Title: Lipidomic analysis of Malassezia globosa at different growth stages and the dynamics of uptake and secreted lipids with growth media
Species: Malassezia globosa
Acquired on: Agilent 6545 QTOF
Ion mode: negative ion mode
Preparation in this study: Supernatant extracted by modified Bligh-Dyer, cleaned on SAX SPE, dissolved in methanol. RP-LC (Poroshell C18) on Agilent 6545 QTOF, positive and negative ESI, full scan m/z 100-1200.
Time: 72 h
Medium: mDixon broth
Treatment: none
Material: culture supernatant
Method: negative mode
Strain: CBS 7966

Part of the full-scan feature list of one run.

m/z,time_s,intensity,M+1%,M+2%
415.311,1381,1.7e3,-,-
234.026,1382,9.0e2,-,-
490.316,1382,1.2e3,-,-
756.628,1383,9.7e2,-,-
313.080,1383,1.6e3,-,-
415.319,1383,1.3e3,-,-
462.311,1383,1.7e3,-,-
174.007,1383,1.6e3,-,-
157.015,1383,1.2e3,-,-
559.326,1383,1.0e3,-,-
161.005,1383,9.4e2,-,-
218.032,1383,9.3e2,-,-
165.041,1384,2.1e3,-,-
530.321,1384,1.5e3,-,-
955.971,1384,1.2e3,-,-
572.312,1384,1.0e3,-,-
593.132,1386,9.0e2,-,-
157.012,1386,1.0e3,-,-
118.996,1386,9.6e2,-,-
502.323,1387,8.9e2,-,-
825.630,1387,1.0e3,-,-
129.002,1387,9.0e2,-,-
104.001,1388,1.3e3,-,-
207.010,1388,9.0e2,-,-
340.204,1389,1.3e3,-,-
558.332,1390,1.0e3,-,-
235.022,1390,9.7e2,-,-
559.317,1390,9.6e2,-,-
335.013,1390,9.1e2,-,-
516.324,1391,1.9e3,-,-
755.625,1391,1.8e3,-,-
218.928,1391,1.1e3,-,-
104.997,1392,1.7e3,-,-
415.309,1392,1.3e3,-,-
203.015,1393,1.3e3,-,-
513.328,1394,9.3e2,-,-
204.016,1394,1.5e3,-,-
769.622,1395,1.3e3,-,-
162.007,1395,1.1e3,-,-
415.316,1395,2.1e3,-,-
412.312,1395,1.4e3,-,-
136.891,1395,9.3e2,-,-
528.453,1395,9.1e2,-,-
157.012,1395,1.2e3,-,-
217.052,1395,1.2e3,-,-
224.028,1395,9.3e2,-,-
274.060,1396,1.5e3,-,-
114.005,1396,1.1e3,-,-
284.268,1396,1.0e3,-,-
186.007,1396,2.1e3,-,-
713.623,1396,1.8e3,44,-
500.365,1396,1.8e3,-,-
132.868,1396,1.7e3,-,-
146.012,1396,1.3e3,-,-
200.060,1396,1.0e3,-,-
567.381,1396,1.0e3,-,-
173.061,1396,1.0e3,-,-
372.067,1396,1.0e3,-,-
165.001,1396,9.7e2,-,-
207.010,1396,9.3e2,-,-
452.296,1396,2.3e3,-,-
371.067,1396,1.7e3,-,-
201.056,1396,1.7e3,-,-
1679.392,1397,1.6e3,73,-
304.052,1397,1.5e3,-,-
298.049,1397,1.0e3,-,-
383.318,1397,9.4e2,-,-
797.616,1397,9.3e2,-,-
113.003,1397,2.0e3,-,-
487.363,1397,2.0e3,-,-
144.052,1397,1.8e3,-,-
502.365,1397,1.4e3,-,-
104.021,1397,1.4e3,-,-
1675.393,1397,1.2e3,120,-
202.002,1397,1.2e3,-,-
264.055,1397,1.1e3,-,-
294.181,1397,1.0e3,-,-
117.000,1397,8.9e2,-,-
453.291,1397,2.2e3,44,26
115.002,1397,2.0e3,-,-
416.324,1397,2.0e3,-,-
261.004,1397,1.5e3,-,-
318.105,1397,1.5e3,-,-
128.001,1397,1.4e3,-,-
305.048,1397,1.4e3,-,-
557.349,1397,1.0e3,-,-
1177.784,1397,8.9e2,-,-
232.013,1398,2.0e3,-,-
1678.391,1398,1.9e3,-,-
149.009,1398,1.2e3,-,-
247.061,1398,1.0e3,-,-
431.300,1398,1.0e3,-,-
289.058,1398,1.7e3,-,-
607.461,1398,1.3e3,-,-
272.984,1398,1.0e3,-,-
543.443,1398,9.1e2,-,-
509.317,1398,1.9e3,40,-
265.052,1398,1.7e3,-,-
260.008,1398,1.6e3,-,-
1529.358,1398,1.0e3,82,-
275.056,1399,1.8e3,-,-
313.218,1399,1.4e3,-,-
474.316,1399,2.3e3,-,-
444.322,1399,1.3e3,-,-
413.309,1399,2.2e3,-,-
418.326,1399,1.8e3,42,-
157.014,1399,1.6e3,-,-
231.013,1399,1.1e3,-,-
190.004,1399,1.0e3,-,-
292.055,1399,9.8e2,-,-
177.001,1399,9.3e2,-,-
399.294,1400,1.2e3,-,-
169.834,1400,1.1e3,-,-
529.314,1400,9.6e2,-,-
104.997,1400,2.1e3,-,-
203.000,1400,1.5e3,-,-
527.449,1400,2.2e3,-,-
414.326,1400,1.2e3,-,-
216.055,1400,8.9e2,-,-
255.234,1401,1.1e3,-,-
462.331,1401,9.9e2,-,-
461.330,1401,1.7e3,-,-
446.320,1401,1.6e3,-,-
202.019,1401,1.4e3,-,-
161.005,1401,1.1e3,-,-
399.312,1401,1.6e3,-,-
203.017,1401,9.8e2,-,-
205.053,1402,1.7e3,-,-
448.316,1402,9.1e2,-,-
414.311,1402,1.4e3,-,-
206.014,1402,1.1e3,-,-
415.310,1403,1.7e3,-,-
134.865,1403,1.9e3,-,-
415.324,1405,1.9e3,-,-
1749.412,1405,2.1e3,-,-
248.961,1405,9.6e2,-,-
721.456,1406,9.0e2,-,-
487.363,1406,1.5e3,-,-
224.030,1406,1.1e3,-,-
1863.411,1406,1.5e3,123,-
203.015,1406,1.1e3,-,-
240.061,1407,1.3e3,-,-
1867.405,1407,2.1e3,57,31
202.002,1407,1.1e3,-,-
157.010,1408,1.3e3,-,-
415.316,1410,1.5e3,-,-
139.007,1410,1.5e3,-,-
415.311,1411,1.6e3,-,-
559.312,1412,1.0e3,-,-
326.189,1412,1.5e3,-,-
163.003,1412,1.5e3,-,-
257.937,1413,1.2e3,-,-
501.304,1413,1.1e3,-,-
265.148,1413,1.2e3,-,-
191.000,1413,9.8e2,-,-
162.007,1414,1.0e3,-,-
559.330,1414,9.6e2,-,-
487.354,1414,1.6e3,-,-
982.990,1414,1.2e3,-,-
542.319,1414,9.8e2,-,-
755.534,1415,1.1e3,-,-
573.310,1415,9.1e2,-,-
415.318,1416,1.2e3,-,-
104.001,1416,1.1e3,-,-
531.318,1417,1.7e3,-,-
116.928,1417,1.6e3,-,-
312.173,1417,1.0e3,-,-
248.961,1418,9.6e2,-,-
142.925,1418,1.1e3,-,-
247.062,1418,9.8e2,-,-
530.321,1419,1.4e3,-,-
559.331,1420,1.0e3,-,-
756.627,1420,9.0e2,54,-
532.319,1421,9.2e2,-,-
558.332,1421,1.0e3,-,-
543.317,1422,1.4e3,-,-
501.309,1422,1.1e3,-,-
415.312,1423,1.6e3,-,-
490.316,1423,1.1e3,-,-
443.351,1423,2.0e3,41,-
255.234,1423,9.2e2,-,-
297.154,1424,1.1e3,-,-
516.324,1424,1.5e3,-,-
572.313,1425,8.9e2,-,-
769.623,1426,1.1e3,63,-
573.309,1426,9.7e2,-,-
415.318,1426,2.1e3,-,-
221.156,1426,9.2e2,-,-
261.004,1427,1.5e3,-,-
399.294,1427,1.2e3,-,-
217.013,1427,9.3e2,-,-
1754.410,1427,1.1e3,-,-
529.375,1427,9.7e2,-,-
157.013,1427,1.6e3,-,-
264.055,1427,1.3e3,-,-
202.999,1427,1.3e3,-,-
247.062,1427,1.0e3,-,-
274.060,1428,1.5e3,-,-
277.055,1428,1.1e3,-,-
510.321,1428,9.5e2,-,-
1750.413,1428,1.8e3,107,-
217.052,1428,1.8e3,-,-
713.622,1428,1.6e3,-,-
317.107,1428,1.0e3,-,-
276.057,1428,9.8e2,-,-
305.048,1428,2.0e3,-,-
289.059,1428,1.9e3,-,-
200.059,1428,1.7e3,-,-
275.057,1428,1.7e3,-,-
304.051,1428,1.7e3,-,-
319.100,1428,1.7e3,-,-
173.061,1428,1.2e3,-,-
129.021,1428,1.2e3,-,-
1177.785,1428,1.1e3,-,-
557.353,1428,1.0e3,-,-
659.401,1429,2.3e3,-,-
144.052,1429,2.2e3,-,-
205.014,1429,1.7e3,-,-
104.021,1429,1.4e3,-,-
165.001,1429,1.3e3,-,-
202.002,1429,1.1e3,-,-
146.012,1429,1.1e3,-,-
231.047,1429,9.5e2,-,-
318.104,1429,1.8e3,-,-
149.009,1429,1.3e3,-,-
305.104,1429,1.2e3,-,-
246.065,1429,1.1e3,-,-
117.000,1429,1.0e3,-,-
272.984,1429,9.1e2,-,-
509.318,1429,1.8e3,-,-
172.064,1429,1.3e3,-,-
201.056,1429,1.2e3,-,-
1749.410,1429,1.2e3,-,-
431.301,1429,1.0e3,-,-
383.318,1429,9.0e2,-,-
313.218,1430,1.7e3,-,-
191.016,1430,1.7e3,-,-
133.009,1430,1.6e3,-,-
764.603,1430,1.4e3,-,-
607.460,1430,1.3e3,51,-
203.016,1430,1.3e3,-,-
475.315,1430,9.1e2,-,-
299.201,1430,1.3e3,-,-
204.017,1430,1.2e3,-,-
216.054,1430,1.1e3,-,-
161.004,1430,9.4e2,-,-
147.009,1430,1.9e3,-,-
1678.393,1430,1.1e3,-,-
242.176,1430,9.3e2,-,-
714.625,1430,8.9e2,-,-
415.316,1431,1.9e3,-,-
203.001,1431,1.4e3,-,-
321.211,1431,9.0e2,-,-
265.052,1431,1.7e3,-,-
224.029,1431,1.6e3,-,-
260.008,1431,1.3e3,-,-
232.013,1431,1.8e3,-,-
567.381,1431,1.2e3,-,-
1937.427,1432,2.3e3,141,-
225.026,1432,1.2e3,-,-
415.321,1432,2.0e3,-,-
1869.435,1432,1.0e3,-,-
1951.486,1432,9.6e2,136,-
416.325,1432,2.3e3,-,-
1956.473,1432,9.2e2,70,-
487.362,1433,1.9e3,45,-
1870.436,1433,1.3e3,73,69
503.321,1433,1.1e3,-,-
312.172,1433,8.9e2,-,-
471.332,1433,9.3e2,-,-
157.015,1433,9.1e2,-,-
1868.438,1434,1.0e3,-,-
543.315,1434,9.0e2,-,-
1529.354,1434,9.6e2,-,-
299.045,1434,9.1e2,-,-
460.335,1434,1.1e3,-,-
443.320,1434,9.7e2,-,-
462.333,1434,9.2e2,-,-
169.834,1435,1.0e3,-,-
162.007,1436,8.9e2,-,-
530.322,1436,1.4e3,-,-
462.313,1436,1.2e3,-,-
490.317,1436,1.1e3,-,-
415.317,1437,2.3e3,-,-
573.309,1438,9.1e2,-,-
755.625,1438,2.0e3,-,-
414.327,1438,1.1e3,-,-
118.899,1439,9.2e2,-,-
543.318,1439,1.1e3,-,-
542.320,1440,9.8e2,-,-
170.833,1440,9.1e2,-,-
503.301,1440,9.1e2,-,-
516.324,1440,1.5e3,-,-
163.003,1440,1.2e3,-,-
297.154,1440,9.4e2,-,-
447.315,1440,2.1e3,-,-
472.385,1441,1.1e3,-,-
428.307,1441,1.1e3,-,-
1028.870,1442,9.0e2,-,-
415.323,1443,2.2e3,-,-
143.901,1443,2.0e3,-,-
248.961,1443,1.1e3,-,-
531.318,1444,1.8e3,-,-
462.311,1444,1.3e3,-,-
559.314,1444,1.2e3,-,-
142.925,1444,1.1e3,-,-
487.362,1444,1.9e3,-,-
532.319,1444,1.2e3,-,-
490.311,1444,9.2e2,-,-
444.352,1444,9.4e2,-,-
559.318,1445,1.1e3,-,-
415.308,1446,2.2e3,-,-
769.622,1446,1.8e3,-,-
756.627,1446,1.4e3,49,-
169.834,1446,9.4e2,-,-
490.321,1446,9.2e2,-,-
118.899,1446,9.3e2,-,-
503.304,1447,1.1e3,-,-
770.623,1448,9.8e2,-,-
429.304,1449,2.1e3,-,-
460.336,1449,1.3e3,-,-
371.262,1449,1.1e3,-,-
430.272,1450,1.7e3,-,-
1602.374,1450,1.2e3,-,-
415.323,1450,1.9e3,-,-
299.046,1450,1.7e3,-,-
313.219,1450,1.6e3,-,-
277.055,1450,1.5e3,-,-
1987.448,1450,1.3e3,-,-
246.065,1450,1.2e3,-,-
204.056,1450,9.8e2,-,-
419.322,1450,9.6e2,-,-
303.056,1450,1.5e3,-,-
114.005,1450,1.4e3,-,-
405.099,1450,1.2e3,-,-
129.054,1450,1.1e3,-,-
1528.354,1450,1.0e3,-,-
475.315,1450,9.1e2,-,-
248.962,1450,9.0e2,-,-
1827.429,1451,1.8e3,-,-
607.461,1451,1.6e3,-,-
1679.388,1451,1.4e3,67,-
225.028,1451,1.2e3,-,-
1601.371,1451,1.0e3,-,-
557.348,1451,1.0e3,-,-
374.111,1451,8.9e2,-,-
274.060,1451,2.3e3,-,-
217.052,1451,1.9e3,-,-
133.011,1451,1.7e3,-,-
190.005,1451,1.6e3,-,-
1988.445,1451,1.3e3,77,55
272.984,1451,1.3e3,-,-
216.055,1451,1.3e3,-,-
304.108,1451,1.2e3,-,-
156.014,1451,1.2e3,-,-
276.058,1451,1.1e3,-,-
369.303,1451,1.1e3,-,-
186.007,1451,2.2e3,-,-
289.059,1451,2.2e3,-,-
372.067,1451,2.0e3,-,-
404.103,1451,1.6e3,-,-
189.022,1451,1.2e3,-,-
1829.427,1451,1.0e3,72,-
231.014,1451,9.9e2,-,-
217.013,1451,9.2e2,-,-
275.057,1452,1.8e3,-,-
165.001,1452,1.4e3,-,-
173.061,1452,1.4e3,-,-
172.064,1452,1.4e3,-,-
289.108,1452,1.3e3,-,-
191.015,1452,1.7e3,-,-
305.104,1452,1.6e3,-,-
317.107,1452,1.6e3,-,-
261.004,1452,1.4e3,-,-
200.059,1452,1.3e3,-,-
375.108,1452,1.1e3,-,-
288.112,1452,9.2e2,-,-
201.056,1452,1.8e3,-,-
247.062,1452,1.5e3,-,-
1530.354,1453,1.2e3,-,-
177.001,1453,9.1e2,-,-
1823.429,1453,1.4e3,122,-
161.005,1453,8.9e2,-,-
218.031,1453,9.4e2,-,-
714.625,1454,1.1e3,-,-
117.000,1454,1.1e3,-,-
783.566,1454,9.3e2,-,-
431.035,1454,9.1e2,-,-
102.005,1454,1.6e3,-,-
157.013,1454,1.3e3,-,-
1828.428,1454,1.3e3,-,-
340.205,1454,1.2e3,-,-
399.294,1454,1.1e3,-,-
461.330,1454,2.1e3,-,-
166.041,1455,1.9e3,-,-
530.322,1455,1.3e3,-,-
1826.430,1455,2.1e3,-,-
242.177,1455,1.3e3,-,-
236.106,1455,9.2e2,-,-
444.322,1456,1.6e3,-,-
